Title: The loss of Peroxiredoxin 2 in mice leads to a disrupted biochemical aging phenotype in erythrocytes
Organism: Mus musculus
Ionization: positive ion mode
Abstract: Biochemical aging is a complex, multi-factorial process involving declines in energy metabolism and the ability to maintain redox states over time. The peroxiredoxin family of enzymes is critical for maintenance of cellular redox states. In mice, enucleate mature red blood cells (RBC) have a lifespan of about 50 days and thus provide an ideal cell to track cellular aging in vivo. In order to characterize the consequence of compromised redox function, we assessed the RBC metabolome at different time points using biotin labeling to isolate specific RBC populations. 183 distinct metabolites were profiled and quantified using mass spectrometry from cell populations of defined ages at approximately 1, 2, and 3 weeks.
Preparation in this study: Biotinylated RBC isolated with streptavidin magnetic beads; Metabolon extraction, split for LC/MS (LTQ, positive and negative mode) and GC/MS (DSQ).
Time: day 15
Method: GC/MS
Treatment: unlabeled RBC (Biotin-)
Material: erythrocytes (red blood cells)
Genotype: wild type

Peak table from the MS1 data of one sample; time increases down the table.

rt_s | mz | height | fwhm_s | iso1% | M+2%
794 | 311.3 | 1.7e5 | 7 | - | -
794 | 282.2 | 6.7e4 | 2 | - | -
794 | 206.5 | 1.8e5 | 4 | - | -
794 | 149.1 | 6.3e4 | 3 | - | -
794 | 298.9 | 7.9e4 | 2 | - | -
795 | 283.1 | 8.8e4 | 1 | - | -
795 | 55.1 | 7.3e4 | 5 | - | -
795 | 281.0 | 2.5e5 | 3 | - | -
795 | 401.1 | 7.2e4 | 1 | - | -
795 | 312.3 | 7.0e4 | 1 | - | -
795 | 193.2 | 1.1e5 | 1 | - | -
795 | 221.2 | 9.7e4 | 3 | - | -
795 | 429.2 | 7.2e4 | 3 | - | -
795 | 355.2 | 6.2e4 | 2 | - | -
795 | 206.1 | 8.9e4 | 2 | - | -
797 | 312.3 | 6.2e4 | 2 | - | -
797 | 57.2 | 7.5e4 | 2 | - | -
797 | 281.9 | 5.9e4 | 3 | - | -
797 | 145.4 | 7.6e4 | 1 | - | -
797 | 205.7 | 6.3e4 | 3 | - | -
797 | 91.1 | 6.2e4 | 1 | - | -
799 | 146.3 | 6.8e4 | 3 | - | -
799 | 266.9 | 6.0e4 | 2 | - | -
799 | 342.3 | 5.9e4 | 2 | - | -
799 | 341.1 | 1.4e5 | 1 | - | -
799 | 145.1 | 6.0e4 | 2 | - | -
800 | 148.1 | 8.6e4 | 4 | - | -
800 | 282.2 | 8.4e4 | 2 | - | -
801 | 206.5 | 2.4e5 | 1 | - | -
801 | 193.1 | 1.1e5 | 1 | - | -
801 | 355.2 | 5.9e4 | 3 | - | -
801 | 191.1 | 1.2e5 | 8 | - | -
801 | 267.2 | 9.7e4 | 2 | - | -
801 | 275.2 | 8.1e4 | 1 | - | -
801 | 54.7 | 7.2e4 | 1 | - | -
801 | 204.3 | 6.9e4 | 2 | - | -
802 | 341.1 | 1.6e5 | 1 | 29 | -
802 | 273.3 | 1.3e5 | 1 | - | -
802 | 77.0 | 9.2e4 | 2 | - | -
802 | 128.1 | 5.8e4 | 1 | - | -
802 | 186.2 | 5.8e4 | 1 | - | -
802 | 74.1 | 1.3e5 | 5 | - | -
802 | 146.3 | 8.8e4 | 2 | - | -
802 | 72.1 | 8.1e4 | 2 | - | -
802 | 156.2 | 8.0e4 | 2 | - | -
802 | 283.1 | 6.9e4 | 1 | - | -
802 | 548.5 | 5.9e4 | 1 | 38 | -
802 | 190.7 | 1.0e5 | 2 | - | -
802 | 96.1 | 9.1e4 | 3 | - | -
802 | 55.1 | 5.8e4 | 1 | - | -
803 | 267.0 | 6.4e4 | 1 | - | -
803 | 149.1 | 6.2e4 | 3 | - | -
803 | 145.9 | 6.7e4 | 2 | - | -
803 | 206.2 | 1.2e5 | 4 | - | -
804 | 148.0 | 8.2e4 | 1 | - | -
804 | 97.2 | 7.1e4 | 1 | - | -
804 | 280.6 | 7.7e4 | 1 | - | -
805 | 298.8 | 9.1e4 | 2 | - | -
805 | 342.0 | 8.3e4 | 2 | - | -
805 | 221.0 | 6.4e4 | 3 | - | -
805 | 327.0 | 6.1e4 | 2 | - | -
805 | 265.0 | 6.7e4 | 3 | - | -
805 | 145.1 | 6.7e4 | 2 | - | -
806 | 221.3 | 6.4e4 | 3 | - | -
806 | 193.1 | 8.6e4 | 2 | - | -
806 | 205.1 | 6.1e4 | 2 | - | -
807 | 429.2 | 6.7e4 | 3 | - | -
807 | 206.5 | 1.6e5 | 3 | - | -
807 | 342.0 | 7.9e4 | 1 | - | -
807 | 192.1 | 7.0e4 | 4 | - | -
807 | 132.3 | 6.3e4 | 2 | - | -
807 | 69.1 | 5.9e4 | 3 | - | -
808 | 72.2 | 1.3e5 | 2 | - | -
808 | 115.1 | 6.2e4 | 2 | - | -
808 | 221.1 | 7.1e4 | 4 | - | -
808 | 95.3 | 7.0e4 | 1 | - | -
809 | 149.1 | 6.9e4 | 2 | - | -
810 | 132.3 | 5.8e4 | 1 | - | -
810 | 72.6 | 1.6e5 | 1 | - | -
810 | 193.1 | 1.1e5 | 2 | - | -
810 | 340.5 | 6.8e4 | 2 | - | -
810 | 282.2 | 1.2e5 | 1 | - | -
810 | 146.2 | 6.3e4 | 3 | - | -
810 | 206.1 | 7.7e4 | 2 | - | -
810 | 75.4 | 6.8e4 | 1 | - | -
811 | 129.1 | 6.5e4 | 2 | - | -
811 | 205.2 | 6.2e4 | 3 | - | -
812 | 131.1 | 6.7e4 | 1 | - | -
813 | 206.1 | 1.2e5 | 3 | - | -
813 | 265.2 | 7.6e4 | 2 | - | -
813 | 280.7 | 1.2e5 | 2 | - | -
814 | 72.2 | 8.2e4 | 4 | - | -
814 | 132.7 | 6.3e4 | 2 | - | -
814 | 221.3 | 9.2e4 | 2 | - | -
814 | 149.0 | 6.8e4 | 1 | - | -
815 | 342.1 | 8.4e4 | 2 | - | -
815 | 429.2 | 7.3e4 | 3 | - | -
815 | 355.1 | 6.1e4 | 2 | - | -
815 | 222.2 | 5.9e4 | 1 | - | -
816 | 281.1 | 2.5e5 | 10 | - | -
816 | 148.1 | 9.7e4 | 3 | - | -
816 | 69.1 | 8.4e4 | 1 | - | -
816 | 220.9 | 8.1e4 | 2 | - | -
816 | 190.6 | 7.2e4 | 5 | - | -
816 | 327.1 | 6.5e4 | 3 | - | -
816 | 266.9 | 8.1e4 | 2 | 18 | -
817 | 203.3 | 1.4e5 | 1 | - | -
817 | 59.1 | 5.8e4 | 5 | - | -
818 | 78.2 | 5.8e4 | 1 | - | -
818 | 206.5 | 2.4e5 | 4 | - | -
818 | 324.9 | 7.2e4 | 1 | - | -
818 | 116.9 | 6.3e4 | 6 | - | -
818 | 145.2 | 5.9e4 | 1 | - | -
820 | 340.8 | 8.1e4 | 2 | - | -
820 | 299.2 | 1.1e5 | 4 | - | -
821 | 280.6 | 1.3e5 | 2 | - | -
821 | 265.1 | 5.8e4 | 2 | - | -
821 | 429.1 | 7.5e4 | 2 | - | -
821 | 146.4 | 6.4e4 | 1 | - | -
821 | 75.7 | 6.2e4 | 3 | - | -
821 | 327.1 | 6.2e4 | 2 | - | -
821 | 343.0 | 6.4e4 | 1 | 30 | -
822 | 209.1 | 1.8e5 | 4 | - | -
822 | 205.2 | 8.1e4 | 5 | - | -
822 | 315.0 | 8.1e4 | 1 | - | -
822 | 93.0 | 6.9e4 | 1 | - | -
822 | 77.1 | 6.8e4 | 2 | - | -
823 | 355.2 | 6.4e4 | 1 | - | -
823 | 76.1 | 5.9e4 | 1 | - | -
824 | 341.8 | 6.6e4 | 1 | - | -
824 | 72.4 | 1.2e5 | 2 | - | -
825 | 133.1 | 1.1e5 | 2 | - | -
825 | 55.1 | 8.4e4 | 2 | - | -
825 | 206.4 | 1.7e5 | 2 | - | -
825 | 311.3 | 8.0e4 | 2 | 24 | -
825 | 264.9 | 6.5e4 | 2 | - | -
825 | 190.3 | 6.0e4 | 2 | - | -
825 | 221.5 | 6.4e4 | 1 | - | -
826 | 68.9 | 6.7e4 | 1 | - | -
826 | 96.9 | 8.2e4 | 3 | - | -
826 | 66.0 | 6.3e4 | 2 | - | -
827 | 267.1 | 9.2e4 | 1 | - | -
827 | 146.1 | 6.5e4 | 4 | - | -
827 | 283.1 | 9.0e4 | 6 | - | -
827 | 133.1 | 1.4e5 | 3 | - | -
827 | 74.2 | 1.2e5 | 3 | - | -
827 | 72.3 | 6.9e4 | 3 | - | -
828 | 131.0 | 5.7e4 | 3 | - | -
828 | 55.3 | 6.7e4 | 3 | - | -
829 | 355.2 | 6.1e4 | 1 | - | -
829 | 192.2 | 7.5e4 | 6 | - | -
829 | 132.6 | 7.6e4 | 2 | - | -
830 | 342.2 | 8.9e4 | 4 | - | -
830 | 77.0 | 6.2e4 | 3 | - | -
830 | 191.8 | 6.3e4 | 2 | - | -
830 | 135.1 | 8.5e4 | 1 | - | -
831 | 148.1 | 1.2e5 | 2 | - | -
831 | 69.1 | 7.7e4 | 2 | - | -
831 | 394.4 | 1.0e5 | 1 | - | -
831 | 56.1 | 6.1e4 | 1 | - | -
831 | 131.1 | 1.9e5 | 1 | - | -
831 | 144.2 | 1.2e5 | 1 | - | -
831 | 55.1 | 1.1e5 | 2 | - | -
831 | 57.1 | 1.0e5 | 1 | - | -
831 | 116.1 | 8.1e4 | 1 | - | -
831 | 150.1 | 6.0e4 | 1 | - | -
832 | 280.1 | 6.3e4 | 2 | - | -
832 | 265.1 | 5.8e4 | 2 | - | -
832 | 282.1 | 1.3e5 | 2 | - | -
832 | 81.3 | 6.7e4 | 1 | - | -
832 | 135.2 | 6.5e4 | 3 | - | -
833 | 163.1 | 7.2e4 | 2 | - | -
833 | 283.3 | 6.2e4 | 2 | - | -
833 | 206.0 | 1.3e5 | 3 | - | -
834 | 205.4 | 6.9e4 | 2 | - | -
834 | 97.0 | 6.6e4 | 2 | - | -
834 | 72.1 | 8.7e4 | 5 | - | -
834 | 146.2 | 7.1e4 | 2 | - | -
834 | 96.1 | 1.3e5 | 4 | - | -
834 | 221.0 | 1.0e5 | 2 | - | -
834 | 325.0 | 9.2e4 | 3 | - | -
834 | 265.1 | 6.1e4 | 1 | - | -
836 | 415.2 | 6.5e4 | 1 | - | -
836 | 324.0 | 6.2e4 | 2 | - | -
836 | 97.3 | 6.7e4 | 2 | - | -
837 | 205.3 | 9.2e4 | 3 | - | -
837 | 327.2 | 8.0e4 | 2 | - | -
837 | 71.5 | 6.4e4 | 2 | - | -
838 | 267.1 | 8.4e4 | 2 | - | -
838 | 265.2 | 5.8e4 | 2 | - | -
838 | 55.1 | 6.2e4 | 4 | - | -
839 | 72.4 | 1.4e5 | 4 | - | -
839 | 283.1 | 8.9e4 | 2 | - | -
839 | 59.1 | 6.1e4 | 1 | - | -
840 | 415.1 | 7.4e4 | 2 | - | -
840 | 324.7 | 7.3e4 | 1 | - | -
840 | 92.9 | 5.9e4 | 4 | - | -
840 | 96.4 | 9.2e4 | 2 | - | -
840 | 264.9 | 6.0e4 | 4 | - | -
840 | 341.1 | 1.8e5 | 8 | - | -
